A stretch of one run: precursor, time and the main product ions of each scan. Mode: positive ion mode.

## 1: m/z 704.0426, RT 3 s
LOW ABUNDANCE (below 15%): 602.0222; 622.0289; 84.9600
LESS ABUNDANT (15-50%): 645.0109
ABUNDANT (above 50% of base peak): 644.0107

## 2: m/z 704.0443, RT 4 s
LOW ABUNDANCE (below 15%): 645.0098; 602.0211; 685.9754
ABUNDANT (above 50% of base peak): 644.0107

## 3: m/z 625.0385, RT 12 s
LOW ABUNDANCE (below 15%): 540.0065; 477.9897; 558.0167; 475.9939; 393.9704; 455.9861; 413.9780; 541.0107; 415.9730; 331.9544
LESS ABUNDANT (15-50%): 623.0317
ABUNDANT (above 50% of base peak): 622.0285

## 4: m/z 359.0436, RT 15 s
LOW ABUNDANCE (below 15%): 146.0186; 243.0317; 126.9745; 270.0502; 315.0541; 226.0071; 189.0616; 160.0336; 175.0463; 287.0570; 302.0422; 178.0100; 271.0619; 283.0256
LESS ABUNDANT (15-50%): 301.0383; 199.9910; 204.0244; 132.0031; 255.0326; 257.0495
ABUNDANT (above 50% of base peak): 269.0482; 359.0433

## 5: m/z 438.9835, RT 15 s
LOW ABUNDANCE (below 15%): 199.9901; 404.0117; 164.9284; 80.9485; 191.0411; 382.0238; 337.0351; 207.0130; 135.0034; 255.0360; 293.9928; 154.9693; 96.9216; 138.9068; 405.0132; 222.8886; 203.0518; 162.0490; 335.0169; 269.0466
LESS ABUNDANT (15-50%): 381.0244
ABUNDANT (above 50% of base peak): 403.0069

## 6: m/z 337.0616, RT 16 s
LOW ABUNDANCE (below 15%): 261.0466; 138.0529; 221.0503; 217.0542; 235.0673; 221.0866; 189.0616; 103.9844; 247.0638; 160.0360; 280.0596; 182.0420; 205.0264
LESS ABUNDANT (15-50%): 146.0185; 203.0765; 175.0450; 233.0504; 178.0089
ABUNDANT (above 50% of base peak): 337.0617; 279.0566; 204.0243; 132.0029

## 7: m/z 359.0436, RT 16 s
LOW ABUNDANCE (below 15%): 287.0597; 315.0496; 226.0072; 178.0089; 175.0443; 243.0300; 126.9740; 302.0438; 197.9754; 247.0933; 241.0211; 270.0528; 133.0081
LESS ABUNDANT (15-50%): 199.9909; 301.0370; 204.0259; 132.0033; 146.0201; 255.0319; 257.0472
ABUNDANT (above 50% of base peak): 269.0483; 359.0420

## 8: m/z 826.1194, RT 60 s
LOW ABUNDANCE (below 15%): 623.0319; 205.0970; 189.0738; 146.0594; 206.1016; 624.0342; 540.0070; 159.0912
LESS ABUNDANT (15-50%): 188.0703
ABUNDANT (above 50% of base peak): 622.0286

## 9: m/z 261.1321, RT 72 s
LOW ABUNDANCE (below 15%): 84.0454; 86.0961; 130.0504; 152.1053
ABUNDANT (above 50% of base peak): 261.1307

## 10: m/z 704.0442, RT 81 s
LOW ABUNDANCE (below 15%): 602.0258; 645.0184; 603.0228
LESS ABUNDANT (15-50%): 175.0340
ABUNDANT (above 50% of base peak): 644.0096

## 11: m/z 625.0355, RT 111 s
LOW ABUNDANCE (below 15%): 540.0060; 477.9893; 558.0175; 393.9708; 455.9889; 475.9946; 541.0093; 413.9769; 331.9541; 415.9742
LESS ABUNDANT (15-50%): 623.0316
ABUNDANT (above 50% of base peak): 622.0290

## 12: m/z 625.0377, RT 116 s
LOW ABUNDANCE (below 15%): 540.0065; 477.9889; 558.0167; 393.9709; 475.9935; 455.9878; 541.0094; 413.9767; 415.9734; 331.9537
LESS ABUNDANT (15-50%): 623.0320
ABUNDANT (above 50% of base peak): 622.0290

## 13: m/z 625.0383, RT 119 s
LOW ABUNDANCE (below 15%): 540.0066; 477.9897; 558.0165; 393.9698; 475.9942; 455.9873; 541.0099; 413.9775; 415.9726; 331.9534
LESS ABUNDANT (15-50%): 623.0316
ABUNDANT (above 50% of base peak): 622.0287

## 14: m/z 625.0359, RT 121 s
LOW ABUNDANCE (below 15%): 540.0057; 477.9893; 558.0156; 393.9708; 475.9940; 455.9871; 415.9722; 541.0083; 413.9767; 331.9527
LESS ABUNDANT (15-50%): 623.0314
ABUNDANT (above 50% of base peak): 622.0285

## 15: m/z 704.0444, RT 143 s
LOW ABUNDANCE (below 15%): 645.0305; 602.0228; 685.9913
LESS ABUNDANT (15-50%): 232.9847
ABUNDANT (above 50% of base peak): 644.0108

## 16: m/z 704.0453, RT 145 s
LOW ABUNDANCE (below 15%): 602.0341; 645.0161; 685.9782; 232.9850; 396.9433
ABUNDANT (above 50% of base peak): 644.0090

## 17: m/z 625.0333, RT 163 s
LOW ABUNDANCE (below 15%): 540.0066; 558.0162; 477.9899; 393.9715; 475.9940; 455.9886; 413.9771; 415.9742; 541.0098; 331.9554; 351.9597
LESS ABUNDANT (15-50%): 623.0315
ABUNDANT (above 50% of base peak): 622.0290

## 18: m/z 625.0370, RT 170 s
LOW ABUNDANCE (below 15%): 540.0062; 477.9893; 558.0186; 393.9711; 475.9934; 455.9868; 541.0098; 413.9771; 415.9723; 331.9543
LESS ABUNDANT (15-50%): 623.0318
ABUNDANT (above 50% of base peak): 622.0289

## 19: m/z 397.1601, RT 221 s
LOW ABUNDANCE (below 15%): 361.1831; 362.1822; 133.9725; 214.1267
ABUNDANT (above 50% of base peak): 397.1602

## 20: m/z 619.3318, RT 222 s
LOW ABUNDANCE (below 15%): 413.9749; 415.9728; 331.9535; 351.9611; 541.0090; 289.9432; 457.9827; 353.9548; 373.9658; 269.9372; 395.9682; 291.9384; 416.9547; 559.0228; 125.9907; 329.9560
LESS ABUNDANT (15-50%): 477.9897; 558.0171; 455.9878; 475.9951; 393.9713
ABUNDANT (above 50% of base peak): 540.0062

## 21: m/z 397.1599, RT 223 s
LOW ABUNDANCE (below 15%): 361.1846; 115.9592; 362.1869
ABUNDANT (above 50% of base peak): 397.1597

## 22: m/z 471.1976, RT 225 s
LOW ABUNDANCE (below 15%): 435.2193; 436.2250; 156.0774; 353.0917; 311.0857; 156.0126; 254.1026; 183.0952
ABUNDANT (above 50% of base peak): 471.1961

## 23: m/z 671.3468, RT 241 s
LOW ABUNDANCE (below 15%): 623.0336; 622.0343; 602.0334
ABUNDANT (above 50% of base peak): 671.3475

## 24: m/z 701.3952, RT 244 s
LOW ABUNDANCE (below 15%): 645.0121
LESS ABUNDANT (15-50%): 644.0087
ABUNDANT (above 50% of base peak): 701.3928

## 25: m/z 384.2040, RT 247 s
LOW ABUNDANCE (below 15%): 89.0613; 140.0695; 171.0679; 205.1306; 189.0431; 277.0957
ABUNDANT (above 50% of base peak): 384.2010

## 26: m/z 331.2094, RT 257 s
LOW ABUNDANCE (below 15%): 227.1188; 241.0969; 329.1917; 227.0825; 188.0682; 136.0737; 243.1575; 174.0928; 247.0824; 256.1162; 240.0832; 212.0883; 229.0779; 162.0903; 191.0816; 176.8924; 301.1216; 214.1111; 231.1134; 146.0977
LESS ABUNDANT (15-50%): 255.1123
ABUNDANT (above 50% of base peak): 331.2092

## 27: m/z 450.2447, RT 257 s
LOW ABUNDANCE (below 15%): 447.2319; 304.1838; 80.9481; 89.0613; 447.7448; 341.2367
ABUNDANT (above 50% of base peak): 450.2417

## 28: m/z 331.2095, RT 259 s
LOW ABUNDANCE (below 15%): 329.1924; 227.1157; 227.0814; 240.0914; 241.0960; 256.1135; 283.1087; 210.0879; 212.0978; 213.1054; 242.1103; 229.0723; 186.1115; 188.0691; 199.1226; 238.0863; 266.0814; 225.0663; 268.1022; 198.0778
LESS ABUNDANT (15-50%): 255.1115
ABUNDANT (above 50% of base peak): 331.2090

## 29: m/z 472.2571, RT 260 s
LOW ABUNDANCE (below 15%): 469.7521; 142.9364; 469.2423; 133.0863; 120.0819
ABUNDANT (above 50% of base peak): 472.2578

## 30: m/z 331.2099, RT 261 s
LOW ABUNDANCE (below 15%): 331.2090; 229.0968; 240.0897; 227.1198; 242.1018; 198.0794; 212.0988; 227.0780; 225.0655; 284.1073; 329.1938; 210.0907; 301.1158; 209.1098; 211.0824; 187.0872; 170.0872
LESS ABUNDANT (15-50%): 283.1077; 226.0738; 255.1130; 213.1012
ABUNDANT (above 50% of base peak): 241.0970

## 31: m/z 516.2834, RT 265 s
LOW ABUNDANCE (below 15%): 513.2702; 514.2790; 513.7758; 166.0912; 133.0850
ABUNDANT (above 50% of base peak): 516.2833

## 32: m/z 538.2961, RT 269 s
LOW ABUNDANCE (below 15%): 177.1129; 535.7909; 133.0862; 535.2855; 219.0780; 251.1741; 158.0612
ABUNDANT (above 50% of base peak): 538.2952

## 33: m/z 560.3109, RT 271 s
LOW ABUNDANCE (below 15%): 387.2167; 177.1099; 557.2933; 133.0843; 166.0865; 199.0202; 557.8041; 144.0760; 388.2088; 241.0788; 486.1433
ABUNDANT (above 50% of base peak): 560.3088

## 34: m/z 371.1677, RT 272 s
LOW ABUNDANCE (below 15%): 288.4844; 270.4730; 100.9702; 317.4948; 290.4951; 279.4801; 280.4822; 298.4799; 279.9792; 258.4736
LESS ABUNDANT (15-50%): 297.4885
ABUNDANT (above 50% of base peak): 371.1670

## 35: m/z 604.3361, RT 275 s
LOW ABUNDANCE (below 15%): 601.3302; 602.3299; 600.8093; 89.0592; 177.1134
ABUNDANT (above 50% of base peak): 604.3331

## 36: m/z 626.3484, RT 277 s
LOW ABUNDANCE (below 15%): 626.3482; 541.0095; 622.0300; 478.9938; 540.0088; 559.0169; 542.0065; 477.9919; 394.9704; 456.9911; 476.9965; 558.0162; 413.9751; 393.9720; 416.9832; 415.9753; 331.9515; 353.9553; 560.0242; 414.9791
LESS ABUNDANT (15-50%): 624.0338
ABUNDANT (above 50% of base peak): 623.0315

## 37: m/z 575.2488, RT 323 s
LOW ABUNDANCE (below 15%): 400.2153; 575.2430; 382.2056; 139.0053; 401.2213; 363.1797; 479.2400
LESS ABUNDANT (15-50%): 381.2030
ABUNDANT (above 50% of base peak): 399.2115

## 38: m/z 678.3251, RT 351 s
LOW ABUNDANCE (below 15%): 505.3209; 355.2587; 676.3564
LESS ABUNDANT (15-50%): 678.3253; 503.2961; 504.3062
ABUNDANT (above 50% of base peak): 502.2925

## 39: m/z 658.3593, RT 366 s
LOW ABUNDANCE (below 15%): 356.2696; 447.3061; 213.1622; 616.1763; 483.3311; 448.3138; 617.1821; 241.1566; 187.1461; 227.1773; 199.1463; 245.1892; 295.2104
LESS ABUNDANT (15-50%): 465.3202; 110.0593; 446.3044; 338.2572; 319.2438; 482.3272
ABUNDANT (above 50% of base peak): 464.3149; 337.2536; 355.2626

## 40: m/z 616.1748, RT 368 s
LOW ABUNDANCE (below 15%): 477.9890; 558.0172; 614.1866; 393.9722; 455.9878; 413.9776; 415.9682; 329.9609; 351.9572; 414.9630; 331.9521; 457.9863; 555.1731; 475.9944; 186.9607; 274.9335
LESS ABUNDANT (15-50%): 557.1628; 540.0087; 558.1622
ABUNDANT (above 50% of base peak): 616.1770

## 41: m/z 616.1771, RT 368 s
LOW ABUNDANCE (below 15%): 477.9911; 558.0186; 393.9691; 455.9828; 614.1775; 413.9754; 331.9536; 475.9961; 555.1659; 351.9615; 457.9819; 559.1708; 415.9746; 498.1533; 353.9523; 557.1071; 290.9276; 245.9386
LESS ABUNDANT (15-50%): 557.1634; 558.1667; 540.0056
ABUNDANT (above 50% of base peak): 616.1775

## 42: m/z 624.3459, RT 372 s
LOW ABUNDANCE (below 15%): 540.0063; 273.2216; 477.9892; 256.2142; 449.2533; 558.0164; 393.9701; 475.9927; 455.9885; 147.1163; 415.9721; 541.0098; 331.9546; 413.9781; 411.2895; 351.9604; 159.1166
LESS ABUNDANT (15-50%): 255.2107
ABUNDANT (above 50% of base peak): 622.0286

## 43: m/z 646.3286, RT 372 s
LOW ABUNDANCE (below 15%): 646.3290; 471.3012; 511.3005; 452.2849; 179.0694; 644.0136; 217.0337; 199.0207; 512.3049; 433.2631
LESS ABUNDANT (15-50%): 470.2958; 451.2821
ABUNDANT (above 50% of base peak): 469.2917

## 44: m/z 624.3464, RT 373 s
LOW ABUNDANCE (below 15%): 540.0062; 273.2215; 477.9893; 558.0176; 256.2138; 449.2534; 455.9875; 393.9704; 475.9952; 413.9773; 415.9717; 541.0092; 331.9545; 351.9612; 147.1163; 411.2896; 161.1318
LESS ABUNDANT (15-50%): 255.2107
ABUNDANT (above 50% of base peak): 622.0289

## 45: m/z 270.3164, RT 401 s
LOW ABUNDANCE (below 15%): 136.9303; 240.1350; 105.0687
LESS ABUNDANT (15-50%): 158.1906
ABUNDANT (above 50% of base peak): 270.3156

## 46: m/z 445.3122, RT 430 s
LOW ABUNDANCE (below 15%): 157.1013; 272.2090; 254.2004; 175.1103; 159.1161; 443.2061; 147.1147; 133.0986; 211.1510; 158.1030; 145.1002; 197.1325; 151.1093; 121.1018; 95.0864; 99.0440; 105.0699; 129.0544; 173.1327; 135.1164
ABUNDANT (above 50% of base peak): 271.2050; 253.1953

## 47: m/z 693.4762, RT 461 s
LOW ABUNDANCE (below 15%): 343.2199; 80.9467
ABUNDANT (above 50% of base peak): 693.4761

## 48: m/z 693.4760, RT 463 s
LOW ABUNDANCE (below 15%): 343.2207; 391.1855
ABUNDANT (above 50% of base peak): 693.4758

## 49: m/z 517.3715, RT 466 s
LOW ABUNDANCE (below 15%): 343.2223; 446.2292; 415.1686; 501.3017
ABUNDANT (above 50% of base peak): 517.3716

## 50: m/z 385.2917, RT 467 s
LOW ABUNDANCE (below 15%): 373.2301; 297.2759; 355.2129; 107.0842
LESS ABUNDANT (15-50%): 324.3255
ABUNDANT (above 50% of base peak): 385.2927

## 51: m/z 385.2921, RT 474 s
LOW ABUNDANCE (below 15%): 324.3276; 325.3324; 355.2164; 337.1999; 373.2270; 297.2786
ABUNDANT (above 50% of base peak): 385.2923

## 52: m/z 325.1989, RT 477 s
LOW ABUNDANCE (below 15%): 165.0922; 184.2099; 269.1368; 80.9495
LESS ABUNDANT (15-50%): 325.1981; 187.2227
ABUNDANT (above 50% of base peak): 186.2214

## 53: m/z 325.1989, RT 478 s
LOW ABUNDANCE (below 15%): 184.2068
LESS ABUNDANT (15-50%): 325.1995; 187.2248
ABUNDANT (above 50% of base peak): 186.2222

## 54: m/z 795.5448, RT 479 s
LOW ABUNDANCE (below 15%): 395.1675
ABUNDANT (above 50% of base peak): 795.5425

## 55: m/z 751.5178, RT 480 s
LOW ABUNDANCE (below 15%): 343.2213
ABUNDANT (above 50% of base peak): 751.5179

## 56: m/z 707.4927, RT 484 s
LOW ABUNDANCE (below 15%): 345.2375; 184.0716; 271.1189; 317.2063
ABUNDANT (above 50% of base peak): 707.4911

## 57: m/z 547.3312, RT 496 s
LOW ABUNDANCE (below 15%): 432.2343; 487.2989; 511.3401; 320.1087; 433.2425; 510.2799; 263.0457; 488.2983; 123.0801
LESS ABUNDANT (15-50%): 509.2809; 319.1083; 376.1747; 431.2345
ABUNDANT (above 50% of base peak): 375.1732

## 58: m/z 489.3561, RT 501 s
LOW ABUNDANCE (below 15%): 431.2389; 171.1376; 320.1129; 451.2993; 207.1754; 93.0708
LESS ABUNDANT (15-50%): 263.0471; 487.3480; 376.1784; 153.1275
ABUNDANT (above 50% of base peak): 489.3545; 375.1703; 319.1090

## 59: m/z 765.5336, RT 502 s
LOW ABUNDANCE (below 15%): 765.4509
ABUNDANT (above 50% of base peak): 765.5317

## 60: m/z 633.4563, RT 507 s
LOW ABUNDANCE (below 15%): 519.2578; 353.2682; 631.4604; 631.4312; 223.0962; 283.2649
ABUNDANT (above 50% of base peak): 633.4560

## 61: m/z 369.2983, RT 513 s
LOW ABUNDANCE (below 15%): 123.0447
ABUNDANT (above 50% of base peak): 369.2970

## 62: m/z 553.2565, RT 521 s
LOW ABUNDANCE (below 15%): 419.1852; 420.1887; 361.2364; 298.3488; 311.2987; 285.1079; 279.1180; 221.1512; 123.1172; 167.0693; 471.3672; 131.0860
LESS ABUNDANT (15-50%): 550.6280; 551.6323
ABUNDANT (above 50% of base peak): 553.2560

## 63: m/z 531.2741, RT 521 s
LOW ABUNDANCE (below 15%): 120.0876; 253.1439; 263.1275; 135.0795; 529.3461; 171.1157; 91.0556; 529.3914; 83.0515; 111.0413; 403.2842
LESS ABUNDANT (15-50%): 133.0649
ABUNDANT (above 50% of base peak): 119.0858

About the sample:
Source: Homo sapiens
Acquired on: maXis
Preparation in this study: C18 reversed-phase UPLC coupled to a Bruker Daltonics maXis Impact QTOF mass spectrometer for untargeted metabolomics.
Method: C18 RP-UPLC, Bruker maXis Impact
Project: ONR Fecal match - ONR Plasma match
Accession: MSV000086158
